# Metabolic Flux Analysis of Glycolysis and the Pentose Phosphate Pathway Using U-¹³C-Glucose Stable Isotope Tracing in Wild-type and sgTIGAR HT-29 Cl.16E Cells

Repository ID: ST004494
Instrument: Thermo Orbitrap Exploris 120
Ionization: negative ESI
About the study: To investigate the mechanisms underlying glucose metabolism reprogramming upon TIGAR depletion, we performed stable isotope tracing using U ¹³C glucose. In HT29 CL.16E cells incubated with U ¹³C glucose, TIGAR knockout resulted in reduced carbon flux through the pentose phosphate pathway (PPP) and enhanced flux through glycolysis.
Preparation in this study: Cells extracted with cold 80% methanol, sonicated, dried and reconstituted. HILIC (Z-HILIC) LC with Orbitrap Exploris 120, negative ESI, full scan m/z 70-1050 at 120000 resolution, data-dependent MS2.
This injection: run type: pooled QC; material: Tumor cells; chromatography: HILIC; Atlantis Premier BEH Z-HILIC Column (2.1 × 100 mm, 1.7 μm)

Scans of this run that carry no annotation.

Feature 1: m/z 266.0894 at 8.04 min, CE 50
202.0788 <100%>
203.0867 <87%>
201.0708 <36%>
134.0474 <9%>
61.9887 <8%>
203.0611 <5%>
203.0527 <4%>
202.9782 <3%>

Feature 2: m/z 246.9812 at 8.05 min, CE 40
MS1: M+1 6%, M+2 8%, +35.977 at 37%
202.0788 <100%>
203.0869 <82%>
59.0138 <72%>
201.0715 <32%>
141.0169 <28%>
203.0527 <3%>
95.8602 <3%>

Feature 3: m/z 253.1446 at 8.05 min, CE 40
202.0788 <100%>
203.0870 <74%>
201.0711 <32%>
209.1553 <13%>

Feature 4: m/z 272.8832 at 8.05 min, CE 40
202.0788 <100%>
203.0868 <84%>
116.9286 <32%>
201.0714 <31%>
272.8839 <8%>
100.9144 <3%>

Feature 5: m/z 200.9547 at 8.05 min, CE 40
59.0138 <100%>
157.0354 <5%>
78.9592 <5%>
159.0153 <2%>

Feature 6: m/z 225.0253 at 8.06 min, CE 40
202.0788 <100%>
203.0870 <89%>
201.0716 <30%>
225.0253 <29%>
108.9916 <4%>
202.9753 <4%>
151.0066 <3%>
118.9258 <3%>

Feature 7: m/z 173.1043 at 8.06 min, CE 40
154.9475 <100%>
131.0829 <10%>
76.9703 <4%>
152.9218 <3%>
99.9375 <3%>
120.1081 <2%>

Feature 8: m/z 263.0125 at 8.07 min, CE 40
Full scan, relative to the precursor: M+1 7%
202.0788 <100%>
203.0870 <92%>
59.0138 <65%>
141.0169 <24%>
201.0717 <24%>
52.0803 <4%>

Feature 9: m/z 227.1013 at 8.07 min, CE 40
202.0788 <100%>
203.0873 <85%>
145.0984 <61%>
201.0715 <35%>
192.1647 <4%>

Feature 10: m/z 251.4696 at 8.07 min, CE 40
202.0788 <100%>
203.0868 <85%>
201.0713 <29%>
78.9591 <23%>
110.0362 <14%>
84.9910 <10%>
198.9072 <4%>

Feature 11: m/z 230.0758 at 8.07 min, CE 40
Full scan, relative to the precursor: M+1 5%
202.0788 <100%>
203.0868 <85%>
61.9884 <68%>
201.0718 <29%>
202.1030 <5%>

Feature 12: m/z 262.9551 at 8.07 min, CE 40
202.0788 <100%>
203.0872 <89%>
59.0139 <59%>
201.0716 <34%>
141.0170 <24%>
245.1762 <4%>
90.9423 <4%>
60.0214 <4%>

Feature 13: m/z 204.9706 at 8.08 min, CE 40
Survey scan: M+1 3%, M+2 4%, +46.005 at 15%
202.0788 <100%>
203.0869 <80%>
59.0138 <37%>
201.0718 <30%>
202.1027 <4%>
164.0052 <3%>

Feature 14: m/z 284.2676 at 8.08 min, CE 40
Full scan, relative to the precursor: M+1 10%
202.0788 <100%>
203.0872 <87%>
201.0723 <30%>
284.2683 <29%>
61.9887 <5%>
50.9105 <3%>

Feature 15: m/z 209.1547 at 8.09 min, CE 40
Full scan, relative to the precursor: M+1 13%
202.0788 <100%>
203.0873 <76%>
201.0717 <30%>
209.1546 <25%>
121.0295 <17%>
198.0062 <4%>
120.0219 <4%>
62.0246 <4%>
167.8608 <4%>

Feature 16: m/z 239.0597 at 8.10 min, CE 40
223.0285 <100%>
202.0788 <94%>
203.0867 <67%>
201.0719 <27%>
74.9911 <11%>
91.0221 <10%>
172.8763 <4%>
202.9781 <4%>
206.9953 <3%>
62.0930 <3%>

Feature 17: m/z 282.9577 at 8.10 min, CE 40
202.0788 <100%>
203.0869 <86%>
201.0706 <27%>
78.9591 <26%>
200.9555 <24%>
59.0137 <20%>
201.0253 <10%>

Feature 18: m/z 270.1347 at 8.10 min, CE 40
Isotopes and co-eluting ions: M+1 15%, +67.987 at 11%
202.0788 <100%>
203.0865 <92%>
201.0710 <35%>
51.6906 <5%>
106.5959 <4%>
78.5871 <4%>

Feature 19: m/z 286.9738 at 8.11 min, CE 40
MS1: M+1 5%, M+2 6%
202.0788 <100%>
203.0872 <85%>
59.0138 <32%>
201.0714 <30%>
204.9716 <16%>
53.0104 <3%>

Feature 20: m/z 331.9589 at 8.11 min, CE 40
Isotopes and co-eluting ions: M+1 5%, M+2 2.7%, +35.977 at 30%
202.0788 <100%>
203.0868 <78%>
61.9883 <54%>
201.0713 <31%>
143.9915 <11%>
249.9557 <9%>
50.0793 <4%>
210.9784 <4%>

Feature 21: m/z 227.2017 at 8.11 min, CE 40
202.0788 <100%>
203.0871 <91%>
145.0985 <58%>
201.0720 <39%>
227.2020 <36%>

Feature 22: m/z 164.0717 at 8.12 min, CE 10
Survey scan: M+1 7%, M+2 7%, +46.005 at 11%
164.0713 <100%>
147.0462 <24%>
82.9040 <13%>

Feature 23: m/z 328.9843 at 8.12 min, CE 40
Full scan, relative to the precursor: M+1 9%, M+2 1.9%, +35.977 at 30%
202.0788 <100%>
59.0138 <83%>
203.0867 <80%>
141.0169 <54%>
246.9810 <44%>
201.0713 <34%>
202.0560 <6%>
210.7902 <4%>
161.8708 <4%>
291.2859 <4%>
162.9822 <4%>

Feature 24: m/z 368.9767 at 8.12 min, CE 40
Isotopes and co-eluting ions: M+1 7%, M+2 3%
202.0788 <100%>
203.0865 <74%>
201.0713 <28%>
59.0138 <25%>
204.9707 <24%>
286.9736 <7%>
141.0170 <6%>
188.9403 <4%>

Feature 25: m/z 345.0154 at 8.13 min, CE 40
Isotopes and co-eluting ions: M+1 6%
202.0788 <100%>
203.0867 <83%>
59.0139 <60%>
141.0170 <46%>
201.0714 <29%>
246.9807 <7%>
99.0065 <5%>
327.9301 <3%>
53.9980 <3%>
99.0153 <3%>

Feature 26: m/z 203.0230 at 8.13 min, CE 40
59.0139 <100%>
201.0711 <85%>
61.9886 <31%>
145.0984 <24%>

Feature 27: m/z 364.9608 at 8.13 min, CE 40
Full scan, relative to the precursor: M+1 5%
202.0788 <100%>
203.0867 <75%>
201.0715 <26%>
78.9592 <12%>
59.0140 <11%>
200.9551 <11%>
201.0255 <9%>
282.9588 <8%>
135.0900 <4%>
63.8852 <3%>

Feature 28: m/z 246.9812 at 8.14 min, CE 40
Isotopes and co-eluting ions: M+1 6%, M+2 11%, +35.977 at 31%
59.0139 <100%>
202.0788 <94%>
203.0869 <88%>
141.0170 <41%>
201.0719 <27%>
246.9828 <6%>
152.0860 <4%>
173.9876 <3%>

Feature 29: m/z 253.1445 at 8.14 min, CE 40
202.0788 <100%>
203.0868 <84%>
201.0716 <23%>
209.1553 <14%>
195.2341 <4%>
59.9214 <4%>
120.1527 <4%>

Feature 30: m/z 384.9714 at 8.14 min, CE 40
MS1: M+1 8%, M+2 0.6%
202.0788 <100%>
203.0870 <79%>
201.0711 <29%>
202.0557 <7%>
163.8757 <3%>

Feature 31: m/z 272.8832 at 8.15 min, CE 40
202.0788 <100%>
203.0869 <90%>
116.9285 <39%>
201.0710 <33%>
272.8826 <13%>
246.9672 <4%>

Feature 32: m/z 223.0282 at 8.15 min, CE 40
202.0788 <100%>
203.0869 <76%>
201.0711 <24%>
74.9912 <7%>
207.9975 <3%>

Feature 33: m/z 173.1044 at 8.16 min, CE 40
154.9474 <100%>
131.0828 <10%>
76.9703 <4%>
71.9993 <2%>

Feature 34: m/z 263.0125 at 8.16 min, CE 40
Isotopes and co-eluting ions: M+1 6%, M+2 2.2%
202.0788 <100%>
203.0869 <83%>
59.0138 <51%>
201.0724 <24%>
141.0165 <19%>
80.8901 <5%>

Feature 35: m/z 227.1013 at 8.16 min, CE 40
202.0788 <100%>
203.0869 <86%>
145.0983 <62%>
201.0714 <30%>
201.0917 <4%>
131.9337 <4%>

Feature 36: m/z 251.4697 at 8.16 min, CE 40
202.0788 <100%>
203.0870 <89%>
201.0725 <28%>
78.9592 <16%>
110.0361 <9%>
84.9904 <8%>
202.1027 <5%>
99.9529 <5%>
176.8430 <4%>
131.0410 <4%>

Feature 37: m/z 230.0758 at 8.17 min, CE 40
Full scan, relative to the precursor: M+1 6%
202.0788 <100%>
203.0867 <69%>
61.9884 <56%>
201.0713 <25%>

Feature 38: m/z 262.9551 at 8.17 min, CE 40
202.0788 <100%>
203.0868 <77%>
59.0139 <61%>
201.0717 <28%>
141.0173 <17%>
202.0560 <8%>
260.1784 <4%>
100.9134 <4%>

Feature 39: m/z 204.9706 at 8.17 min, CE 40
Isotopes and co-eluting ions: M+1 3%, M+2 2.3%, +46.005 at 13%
202.0788 <100%>
203.0870 <71%>
59.0139 <48%>
201.0724 <23%>
61.9886 <5%>
145.0978 <4%>
149.1494 <4%>
83.9310 <4%>

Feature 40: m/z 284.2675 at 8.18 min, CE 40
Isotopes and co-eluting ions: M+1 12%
202.0788 <100%>
203.0869 <89%>
284.2684 <35%>
201.0715 <27%>
61.9886 <4%>
81.1033 <4%>

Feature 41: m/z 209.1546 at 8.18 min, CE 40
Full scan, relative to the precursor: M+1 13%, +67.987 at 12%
202.0788 <100%>
203.0874 <85%>
209.1539 <21%>
201.0720 <21%>
121.0291 <18%>
120.0224 <5%>
82.9766 <3%>
51.0193 <3%>

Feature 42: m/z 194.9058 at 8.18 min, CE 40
177.8957 <100%>
178.9047 <12%>
192.0827 <10%>

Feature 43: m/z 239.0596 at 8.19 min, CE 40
223.0286 <100%>
202.0788 <87%>
203.0872 <71%>
201.0728 <22%>
74.9909 <8%>
91.0223 <8%>
202.1026 <4%>
59.0137 <4%>
154.0626 <3%>
128.1190 <3%>
223.0077 <2%>

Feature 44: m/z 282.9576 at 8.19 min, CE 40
202.0788 <100%>
203.0872 <72%>
201.0719 <22%>
78.9591 <21%>
59.0140 <20%>
200.9552 <19%>
201.0256 <6%>
169.2185 <4%>
202.0556 <4%>
227.1257 <3%>
60.9458 <3%>

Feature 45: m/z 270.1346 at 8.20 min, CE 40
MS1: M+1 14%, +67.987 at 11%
202.0788 <100%>
203.0871 <74%>
201.0713 <30%>
270.1362 <4%>
202.0537 <4%>

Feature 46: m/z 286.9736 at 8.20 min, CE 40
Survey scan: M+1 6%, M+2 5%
202.0788 <100%>
203.0866 <95%>
201.0714 <30%>
59.0138 <29%>
204.9706 <24%>
256.1245 <4%>
107.1266 <3%>

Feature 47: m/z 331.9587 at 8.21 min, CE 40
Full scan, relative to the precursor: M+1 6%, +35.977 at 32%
202.0788 <100%>
203.0875 <83%>
61.9885 <62%>
201.0722 <31%>
249.9571 <10%>
143.9919 <4%>
257.1216 <4%>
116.0421 <4%>
202.0558 <2%>

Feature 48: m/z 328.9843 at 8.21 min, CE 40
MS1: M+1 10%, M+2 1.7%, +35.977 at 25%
202.0788 <100%>
203.0870 <92%>
59.0139 <92%>
246.9814 <51%>
141.0170 <47%>
201.0714 <30%>
116.8462 <5%>
132.1779 <4%>
278.7048 <3%>

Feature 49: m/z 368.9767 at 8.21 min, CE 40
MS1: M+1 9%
203.0870 <100%>
202.0788 <99%>
201.0716 <43%>
59.0139 <33%>
204.9706 <29%>
286.9717 <9%>
141.0170 <6%>
215.9531 <5%>
237.8035 <5%>
61.9887 <5%>
89.9017 <4%>
219.8143 <4%>

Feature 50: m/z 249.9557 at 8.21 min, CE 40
202.0788 <100%>
203.0867 <83%>
201.0717 <29%>
61.9885 <19%>
202.1030 <5%>
169.0532 <4%>
142.8376 <4%>
112.0474 <4%>

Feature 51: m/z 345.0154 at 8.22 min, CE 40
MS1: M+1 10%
202.0788 <100%>
203.0869 <71%>
59.0139 <55%>
141.0171 <47%>
201.0712 <28%>
246.9824 <8%>
180.9260 <4%>
99.0068 <3%>
168.9478 <3%>
54.0143 <3%>
202.0558 <2%>

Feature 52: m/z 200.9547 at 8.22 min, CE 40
59.0139 <100%>
78.9592 <7%>
159.0154 <3%>
157.0358 <3%>
99.9145 <2%>

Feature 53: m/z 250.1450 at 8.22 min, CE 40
202.0788 <100%>
203.0872 <93%>
201.0711 <33%>
250.1447 <32%>
61.9885 <16%>
84.0334 <4%>

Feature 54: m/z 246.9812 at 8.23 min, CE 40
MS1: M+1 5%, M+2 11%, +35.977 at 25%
202.0788 <100%>
59.0139 <98%>
203.0869 <82%>
141.0172 <37%>
201.0719 <29%>
246.9817 <5%>
94.9357 <4%>

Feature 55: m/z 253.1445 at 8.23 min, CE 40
202.0788 <100%>
203.0869 <87%>
201.0718 <26%>
209.1548 <14%>
202.1031 <5%>
251.0387 <4%>
77.1045 <3%>
202.0565 <3%>

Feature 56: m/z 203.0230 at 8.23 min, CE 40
201.0718 <100%>
59.0139 <73%>
61.9885 <20%>
203.0233 <20%>
145.0987 <14%>

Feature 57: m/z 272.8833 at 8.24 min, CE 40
202.0788 <100%>
203.0870 <82%>
116.9285 <29%>
201.0713 <23%>
272.8832 <6%>
100.9421 <3%>
202.0587 <3%>
202.0141 <3%>

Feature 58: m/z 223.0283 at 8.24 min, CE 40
202.0788 <100%>
203.0866 <86%>
201.0720 <31%>
202.1030 <5%>
190.7904 <3%>
74.9907 <3%>
147.1201 <3%>
201.0276 <3%>

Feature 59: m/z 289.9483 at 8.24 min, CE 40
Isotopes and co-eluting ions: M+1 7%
202.0788 <100%>
203.0870 <86%>
201.0719 <24%>
61.9885 <9%>
203.0327 <3%>
143.9921 <3%>
63.9549 <3%>
144.9472 <3%>

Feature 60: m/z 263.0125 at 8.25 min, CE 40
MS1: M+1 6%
202.0788 <100%>
203.0867 <87%>
59.0138 <50%>
201.0715 <26%>
141.0171 <12%>
190.9867 <3%>

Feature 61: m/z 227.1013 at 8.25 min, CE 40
202.0788 <100%>
203.0872 <97%>
145.0985 <29%>
201.0716 <29%>

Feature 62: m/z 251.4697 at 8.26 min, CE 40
202.0788 <100%>
203.0869 <75%>
201.0714 <32%>
78.9592 <9%>
84.9909 <6%>
110.0361 <5%>
189.1982 <3%>
161.9043 <3%>
60.9331 <3%>
95.0072 <2%>
95.8950 <2%>

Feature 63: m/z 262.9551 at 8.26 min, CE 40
202.0788 <100%>
203.0871 <89%>
59.0139 <48%>
201.0711 <37%>
141.0174 <14%>
64.0524 <3%>
71.9233 <3%>
228.9641 <3%>
